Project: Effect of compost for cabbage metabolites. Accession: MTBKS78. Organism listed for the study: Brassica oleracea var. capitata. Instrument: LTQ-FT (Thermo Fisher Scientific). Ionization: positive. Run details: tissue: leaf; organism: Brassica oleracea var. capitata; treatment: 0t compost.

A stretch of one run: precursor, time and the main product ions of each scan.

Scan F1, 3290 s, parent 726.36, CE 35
258.29 ... 33, 276.85 ... 21, 435.55 ... 23, 474.23 ... 32, 525.46 ... 22, 584.48 ... 29, 586.78 ... 27, 595.75 ... 117, 596.48 ... 999, 608.62 ... 73, 609.35 ... 250, 613.37 ... 140, 614.56 ... 62, 693.41 ... 27, 695.31 ... 24, 707.78 ... 267, 708.46 ... 654, 726.17 ... 26

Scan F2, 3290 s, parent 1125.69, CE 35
899.59 ... 21, 995.61 ... 71, 996.65 ... 49, 1038.54 ... 35, 1039.60 ... 37, 1066.63 ... 999, 1067.65 ... 874, 1096.64 ... 35, 1097.64 ... 39, 1106.70 ... 213, 1107.66 ... 219

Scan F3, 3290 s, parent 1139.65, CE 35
1010.49 ... 52, 1053.63 ... 31, 1081.58 ... 999, 1121.64 ... 418

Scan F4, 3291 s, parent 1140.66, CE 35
1010.54 ... 43, 1011.60 ... 35, 1053.68 ... 28, 1054.75 ... 32, 1081.60 ... 955, 1082.63 ... 999, 1111.61 ... 29, 1112.67 ... 30, 1121.60 ... 360, 1122.62 ... 391

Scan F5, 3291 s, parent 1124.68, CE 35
863.44 ... 35, 994.60 ... 72, 995.75 ... 58, 1037.65 ... 24, 1038.68 ... 42, 1065.68 ... 999, 1066.67 ... 917, 1095.65 ... 44, 1096.60 ... 41, 1105.69 ... 240, 1106.65 ... 235

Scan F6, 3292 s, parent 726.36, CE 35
242.24 ... 22, 376.61 ... 23, 595.82 ... 153, 596.48 ... 999, 597.50 ... 21, 608.59 ... 38, 609.41 ... 148, 613.47 ... 114, 667.64 ... 24, 682.57 ... 23, 707.62 ... 111, 708.38 ... 446

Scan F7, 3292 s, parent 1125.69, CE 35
995.55 ... 59, 996.68 ... 67, 1038.65 ... 27, 1039.78 ... 31, 1066.57 ... 749, 1067.61 ... 999, 1096.62 ... 22, 1097.56 ... 38, 1106.60 ... 157, 1107.66 ... 269

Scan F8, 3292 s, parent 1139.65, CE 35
1010.53 ... 45, 1053.69 ... 46, 1081.03 ... 157, 1081.64 ... 999, 1111.66 ... 27, 1121.65 ... 440

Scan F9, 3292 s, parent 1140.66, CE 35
1010.56 ... 45, 1011.57 ... 42, 1053.79 ... 26, 1081.66 ... 930, 1082.64 ... 999, 1111.56 ... 25, 1112.66 ... 31, 1121.63 ... 318, 1122.62 ... 431

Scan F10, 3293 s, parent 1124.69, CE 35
994.61 ... 45, 995.62 ... 69, 1038.62 ... 39, 1065.64 ... 631, 1066.64 ... 999, 1095.79 ... 25, 1096.77 ... 30, 1105.65 ... 149, 1106.64 ... 259

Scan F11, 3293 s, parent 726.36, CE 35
346.56 ... 21, 366.99 ... 21, 430.35 ... 29, 531.00 ... 28, 595.72 ... 108, 596.41 ... 999, 597.35 ... 66, 608.35 ... 38, 609.25 ... 113, 613.49 ... 158, 624.29 ... 27, 690.51 ... 50, 695.44 ... 43, 706.75 ... 48, 707.35 ... 64, 708.13 ... 853, 709.30 ... 44

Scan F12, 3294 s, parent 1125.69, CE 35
865.57 ... 25, 995.57 ... 61, 996.61 ... 81, 1038.60 ... 22, 1039.73 ... 42, 1066.07 ... 143, 1066.84 ... 785, 1067.68 ... 999, 1096.69 ... 27, 1097.67 ... 41, 1106.65 ... 169, 1107.67 ... 309

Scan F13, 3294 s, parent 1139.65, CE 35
1010.59 ... 28, 1053.67 ... 39, 1081.61 ... 999, 1111.70 ... 23, 1121.59 ... 392

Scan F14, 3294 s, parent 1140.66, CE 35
1010.57 ... 40, 1011.60 ... 25, 1053.67 ... 25, 1054.68 ... 29, 1081.66 ... 999, 1082.64 ... 683, 1111.67 ... 30, 1112.65 ... 22, 1121.61 ... 369, 1122.66 ... 274

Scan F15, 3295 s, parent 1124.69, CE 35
864.59 ... 23, 898.56 ... 21, 994.62 ... 71, 995.68 ... 70, 1037.70 ... 23, 1038.59 ... 36, 1062.70 ... 21, 1065.64 ... 854, 1066.67 ... 999, 1095.57 ... 31, 1096.73 ... 36, 1105.65 ... 179, 1106.64 ... 250

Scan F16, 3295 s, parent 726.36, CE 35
261.47 ... 20, 375.19 ... 21, 471.61 ... 35, 480.58 ... 33, 595.83 ... 168, 596.45 ... 999, 597.50 ... 34, 608.65 ... 74, 609.40 ... 91, 613.07 ... 99, 613.72 ... 20, 641.25 ... 28, 647.72 ... 31, 679.55 ... 20, 680.47 ... 41, 708.02 ... 938, 708.87 ... 46

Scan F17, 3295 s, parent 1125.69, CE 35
864.59 ... 21, 995.63 ... 74, 996.64 ... 60, 1038.68 ... 38, 1039.65 ... 31, 1066.61 ... 976, 1067.62 ... 999, 1096.68 ... 29, 1097.67 ... 49, 1106.65 ... 214, 1107.64 ... 300

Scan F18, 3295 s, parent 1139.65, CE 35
1010.67 ... 32, 1053.64 ... 35, 1081.58 ... 999, 1111.61 ... 28, 1121.63 ... 369

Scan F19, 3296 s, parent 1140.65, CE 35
1010.47 ... 35, 1011.60 ... 26, 1053.64 ... 27, 1054.67 ... 28, 1081.68 ... 999, 1082.62 ... 791, 1112.69 ... 25, 1121.66 ... 361, 1122.66 ... 322

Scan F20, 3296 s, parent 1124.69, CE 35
863.49 ... 22, 864.47 ... 20, 994.63 ... 39, 995.61 ... 76, 1037.72 ... 31, 1038.76 ... 30, 1065.63 ... 648, 1066.64 ... 999, 1096.74 ... 36, 1105.79 ... 140, 1106.71 ... 222

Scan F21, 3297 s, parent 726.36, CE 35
414.42 ... 29, 485.66 ... 28, 526.58 ... 27, 536.14 ... 25, 538.74 ... 34, 595.84 ... 179, 596.58 ... 999, 608.30 ... 60, 609.32 ... 107, 610.47 ... 29, 613.35 ... 133, 614.66 ... 44, 623.31 ... 35, 639.84 ... 26, 707.64 ... 242, 708.29 ... 491, 709.19 ... 46, 710.86 ... 25

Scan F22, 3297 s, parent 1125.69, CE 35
995.69 ... 51, 996.64 ... 40, 1038.75 ... 30, 1039.78 ... 22, 1066.61 ... 999, 1067.63 ... 522, 1096.64 ... 41, 1097.66 ... 21, 1106.67 ... 222, 1107.64 ... 132

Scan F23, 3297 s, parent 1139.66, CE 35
1010.48 ... 42, 1053.50 ... 29, 1080.90 ... 87, 1081.60 ... 999, 1082.47 ... 30, 1111.68 ... 23, 1121.58 ... 420

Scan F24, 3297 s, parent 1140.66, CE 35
1010.55 ... 42, 1011.51 ... 41, 1053.65 ... 24, 1054.62 ... 28, 1081.64 ... 999, 1082.62 ... 927, 1111.59 ... 32, 1112.67 ... 35, 1121.65 ... 367, 1122.65 ... 414

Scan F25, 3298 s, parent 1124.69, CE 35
864.61 ... 20, 898.60 ... 25, 994.64 ... 79, 995.72 ... 64, 1037.74 ... 33, 1038.77 ... 39, 1065.70 ... 999, 1066.64 ... 959, 1095.72 ... 38, 1096.75 ... 31, 1105.71 ... 198, 1106.71 ... 273

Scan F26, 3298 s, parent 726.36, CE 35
246.27 ... 24, 443.45 ... 40, 470.12 ... 26, 485.68 ... 23, 563.55 ... 57, 566.03 ... 29, 595.36 ... 42, 596.41 ... 999, 597.57 ... 21, 608.88 ... 67, 609.52 ... 79, 612.47 ... 24, 613.42 ... 63, 628.45 ... 33, 662.59 ... 35, 707.78 ... 322, 708.52 ... 165

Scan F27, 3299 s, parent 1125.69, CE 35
995.65 ... 64, 996.62 ... 62, 1038.61 ... 25, 1039.78 ... 34, 1066.59 ... 867, 1067.62 ... 999, 1096.60 ... 25, 1097.68 ... 26, 1106.63 ... 186, 1107.64 ... 280

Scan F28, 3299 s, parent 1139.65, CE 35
1010.54 ... 34, 1053.57 ... 22, 1081.53 ... 999, 1111.77 ... 27, 1121.59 ... 373

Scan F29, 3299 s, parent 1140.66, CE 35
1010.56 ... 40, 1011.56 ... 39, 1053.69 ... 23, 1054.68 ... 28, 1081.60 ... 708, 1082.63 ... 999, 1111.52 ... 21, 1112.68 ... 35, 1121.67 ... 269, 1122.64 ... 362

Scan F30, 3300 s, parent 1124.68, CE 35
863.57 ... 25, 864.58 ... 25, 898.70 ... 29, 994.57 ... 83, 995.62 ... 76, 1037.65 ... 36, 1038.70 ... 41, 1065.64 ... 996, 1066.64 ... 999, 1095.70 ... 35, 1096.67 ... 50, 1105.69 ... 233, 1106.66 ... 238

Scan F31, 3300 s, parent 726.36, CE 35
345.84 ... 31, 351.22 ... 57, 595.67 ... 82, 596.43 ... 999, 608.36 ... 77, 609.24 ... 80, 613.53 ... 123, 681.39 ... 28, 689.32 ... 22, 707.78 ... 462, 708.50 ... 612

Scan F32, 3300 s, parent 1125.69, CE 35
995.07 ... 29, 995.70 ... 51, 996.69 ... 71, 1038.59 ... 38, 1039.70 ... 43, 1065.94 ... 151, 1066.70 ... 906, 1067.63 ... 999, 1096.68 ... 52, 1097.66 ... 32, 1106.62 ... 232, 1107.74 ... 254

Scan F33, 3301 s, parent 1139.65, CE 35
1010.59 ... 36, 1053.58 ... 25, 1081.52 ... 999, 1111.62 ... 27, 1121.59 ... 362

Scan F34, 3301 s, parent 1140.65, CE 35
1010.55 ... 47, 1011.64 ... 32, 1053.63 ... 24, 1054.70 ... 27, 1081.63 ... 999, 1082.59 ... 914, 1111.65 ... 34, 1112.63 ... 28, 1121.67 ... 381, 1122.64 ... 353

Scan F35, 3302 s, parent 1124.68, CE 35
863.69 ... 22, 899.58 ... 21, 994.79 ... 39, 995.62 ... 62, 1037.59 ... 29, 1038.72 ... 32, 1065.64 ... 606, 1066.62 ... 999, 1095.65 ... 28, 1096.75 ... 38, 1105.67 ... 119, 1106.62 ... 255

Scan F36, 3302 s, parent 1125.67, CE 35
995.68 ... 70, 996.75 ... 40, 1038.63 ... 22, 1039.65 ... 27, 1066.60 ... 999, 1067.63 ... 669, 1096.60 ... 31, 1097.70 ... 24, 1106.64 ... 215, 1107.74 ... 166

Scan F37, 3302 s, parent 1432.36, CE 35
816.51 ... 999, 1397.54 ... 323

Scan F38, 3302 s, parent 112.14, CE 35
70.00 ... 96, 90.24 ... 220, 91.00 ... 433, 91.62 ... 999, 100.50 ... 316

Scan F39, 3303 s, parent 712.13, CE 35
350.88 ... 92, 366.32 ... 123, 499.87 ... 59, 553.49 ... 75, 558.71 ... 175, 578.24 ... 67, 580.30 ... 100, 581.56 ... 249, 582.66 ... 72, 584.09 ... 120, 608.31 ... 55, 624.21 ... 78, 629.18 ... 72, 638.18 ... 999, 638.88 ... 65, 647.95 ... 70, 684.59 ... 150, 693.95 ... 269

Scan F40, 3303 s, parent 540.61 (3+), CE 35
295.15 ... 102, 310.19 ... 46, 441.46 ... 127, 474.12 ... 99, 476.00 ... 49, 482.20 ... 373, 505.07 ... 72, 510.08 ... 270, 513.34 ... 229, 557.25 ... 240, 626.29 ... 57, 671.63 ... 158, 680.24 ... 49, 736.00 ... 756, 736.80 ... 999, 810.03 ... 65, 1136.81 ... 88, 1222.67 ... 35

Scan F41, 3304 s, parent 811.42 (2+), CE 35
666.31 ... 162, 680.40 ... 684, 681.38 ... 51, 722.87 ... 135, 723.49 ... 59, 728.47 ... 76, 736.76 ... 999, 737.52 ... 407, 788.55 ... 236, 793.36 ... 61, 794.12 ... 71, 802.35 ... 68, 1066.56 ... 74, 1164.54 ... 82, 1165.58 ... 195, 1166.56 ... 53, 1221.52 ... 60, 1222.60 ... 141

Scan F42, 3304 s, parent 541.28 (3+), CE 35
491.50 ... 132, 498.07 ... 47, 509.89 ... 85, 525.10 ... 21, 525.86 ... 52, 680.39 ... 37, 736.78 ... 999, 737.49 ... 62

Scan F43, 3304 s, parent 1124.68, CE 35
863.54 ... 26, 994.65 ... 73, 995.71 ... 68, 1037.74 ... 34, 1038.65 ... 40, 1065.73 ... 967, 1066.66 ... 999, 1095.64 ... 37, 1096.75 ... 38, 1105.68 ... 225, 1106.67 ... 252

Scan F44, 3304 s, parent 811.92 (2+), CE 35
665.99 ... 34, 666.61 ... 110, 680.27 ... 467, 681.04 ... 183, 722.88 ... 107, 723.63 ... 60, 728.17 ... 60, 736.85 ... 999, 737.56 ... 326, 788.57 ... 234, 793.71 ... 91, 802.20 ... 66, 1065.55 ... 42, 1066.54 ... 68, 1164.60 ... 81, 1165.63 ... 184, 1166.59 ... 68, 1222.55 ... 74

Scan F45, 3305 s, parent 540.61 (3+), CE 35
256.14 ... 27, 471.89 ... 27, 474.35 ... 59, 475.18 ... 27, 482.75 ... 22, 509.75 ... 257, 511.94 ... 40, 513.48 ... 28, 525.57 ... 95, 529.29 ... 151, 582.73 ... 42, 626.75 ... 27, 679.76 ... 65, 727.93 ... 44, 736.48 ... 999, 872.18 ... 24, 1065.78 ... 24, 1222.66 ... 43

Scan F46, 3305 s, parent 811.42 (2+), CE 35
666.26 ... 110, 680.21 ... 545, 680.97 ... 160, 722.91 ... 128, 728.02 ... 57, 736.78 ... 999, 737.54 ... 347, 788.44 ... 213, 789.05 ... 123, 793.22 ... 39, 793.97 ... 78, 802.40 ... 69, 1065.84 ... 69, 1066.60 ... 60, 1164.47 ... 96, 1165.53 ... 188, 1166.51 ... 58, 1222.63 ... 110

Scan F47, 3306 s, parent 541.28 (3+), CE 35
491.51 ... 165, 498.04 ... 25, 509.98 ... 114, 525.92 ... 34, 680.20 ... 54, 736.81 ... 999, 737.43 ... 136

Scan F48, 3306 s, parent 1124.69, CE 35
863.53 ... 22, 864.53 ... 21, 994.60 ... 69, 995.61 ... 68, 1037.69 ... 32, 1038.61 ... 41, 1065.65 ... 999, 1066.64 ... 966, 1095.59 ... 38, 1096.67 ... 32, 1105.66 ... 227, 1106.59 ... 246

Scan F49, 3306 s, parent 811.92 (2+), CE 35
666.28 ... 138, 666.98 ... 67, 680.24 ... 465, 680.95 ... 379, 722.83 ... 138, 723.64 ... 111, 728.16 ... 115, 736.75 ... 999, 737.51 ... 730, 788.27 ... 136, 788.89 ... 150, 793.72 ... 92, 794.42 ... 66, 1066.48 ... 106, 1164.56 ... 95, 1165.57 ... 202, 1166.60 ... 117, 1222.63 ... 79

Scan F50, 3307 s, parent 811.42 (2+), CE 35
666.12 ... 143, 680.12 ... 500, 680.96 ... 125, 722.30 ... 52, 723.10 ... 111, 727.87 ... 57, 736.65 ... 999, 737.47 ... 178, 787.83 ... 75, 788.58 ... 158, 793.25 ... 64, 793.96 ... 60, 1065.53 ... 82, 1066.56 ... 43, 1164.52 ... 148, 1165.56 ... 124, 1221.57 ... 65, 1222.63 ... 55

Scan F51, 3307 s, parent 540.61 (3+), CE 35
251.27 ... 539, 271.31 ... 480, 310.52 ... 809, 408.32 ... 179, 441.33 ... 928, 482.62 ... 999, 490.34 ... 639, 494.09 ... 224, 495.50 ... 694, 511.92 ... 629, 512.61 ... 502, 808.48 ... 545

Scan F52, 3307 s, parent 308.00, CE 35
175.04 ... 104, 180.14 ... 34, 202.09 ... 289, 208.09 ... 79, 209.08 ... 103, 216.03 ... 26, 238.08 ... 25, 244.02 ... 863, 245.06 ... 116, 265.89 ... 565, 280.03 ... 999

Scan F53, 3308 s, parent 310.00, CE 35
175.03 ... 25, 177.09 ... 46, 180.23 ... 26, 202.08 ... 86, 203.93 ... 180, 208.09 ... 44, 209.22 ... 33, 210.14 ... 23, 224.99 ... 21, 239.98 ... 30, 244.01 ... 257, 245.22 ... 88, 246.05 ... 498, 247.13 ... 70, 267.96 ... 476, 281.99 ... 999

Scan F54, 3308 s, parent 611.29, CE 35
195.12 ... 128, 196.19 ... 64, 236.19 ... 60, 365.28 ... 46, 366.22 ... 103, 368.15 ... 62, 369.22 ... 101, 397.24 ... 411, 398.27 ... 999, 399.36 ... 160, 436.23 ... 62, 437.21 ... 126, 448.26 ... 389, 449.25 ... 933, 450.22 ... 177, 578.26 ... 309, 579.33 ... 90, 592.36 ... 44

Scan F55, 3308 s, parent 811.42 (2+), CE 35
666.14 ... 153, 680.13 ... 516, 680.96 ... 102, 722.35 ... 45, 722.97 ... 129, 727.87 ... 52, 736.65 ... 999, 737.50 ... 259, 788.14 ... 192, 788.94 ... 49, 792.93 ... 42, 793.70 ... 96, 801.72 ... 64, 1065.52 ... 72, 1164.56 ... 148, 1165.56 ... 125, 1221.48 ... 81, 1222.71 ... 55

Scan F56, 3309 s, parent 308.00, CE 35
175.03 ... 92, 180.10 ... 37, 202.00 ... 266, 208.07 ... 79, 209.19 ... 96, 216.02 ... 27, 223.05 ... 26, 238.07 ... 25, 244.03 ... 842, 245.03 ... 118, 265.86 ... 575, 280.01 ... 999

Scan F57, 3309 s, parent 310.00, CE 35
175.02 ... 22, 177.01 ... 48, 180.09 ... 23, 202.02 ... 77, 204.08 ... 186, 208.03 ... 52, 209.11 ... 48, 211.17 ... 25, 225.01 ... 28, 239.98 ... 23, 244.06 ... 231, 245.00 ... 45, 246.04 ... 526, 247.13 ... 76, 268.00 ... 564, 282.05 ... 999

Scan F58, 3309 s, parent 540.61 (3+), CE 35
321.96 ... 49, 439.86 ... 284, 498.16 ... 85, 504.80 ... 826, 509.65 ... 367, 523.39 ... 598, 526.10 ... 842, 582.95 ... 201, 609.79 ... 544, 736.67 ... 999, 801.95 ... 385, 1222.70 ... 295

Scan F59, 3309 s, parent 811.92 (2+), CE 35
666.64 ... 107, 680.26 ... 366, 681.00 ... 145, 722.80 ... 93, 723.57 ... 51, 728.14 ... 50, 736.96 ... 999, 737.95 ... 82, 788.38 ... 105, 789.00 ... 82, 793.67 ... 82, 802.23 ... 56, 995.50 ... 36, 1066.51 ... 59, 1164.50 ... 50, 1165.54 ... 151, 1166.54 ... 62, 1222.63 ... 51

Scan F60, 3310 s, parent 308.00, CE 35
175.09 ... 84, 180.13 ... 35, 202.00 ... 293, 208.09 ... 77, 209.10 ... 90, 238.00 ... 29, 244.01 ... 957, 245.14 ... 134, 265.90 ... 597, 279.97 ... 999
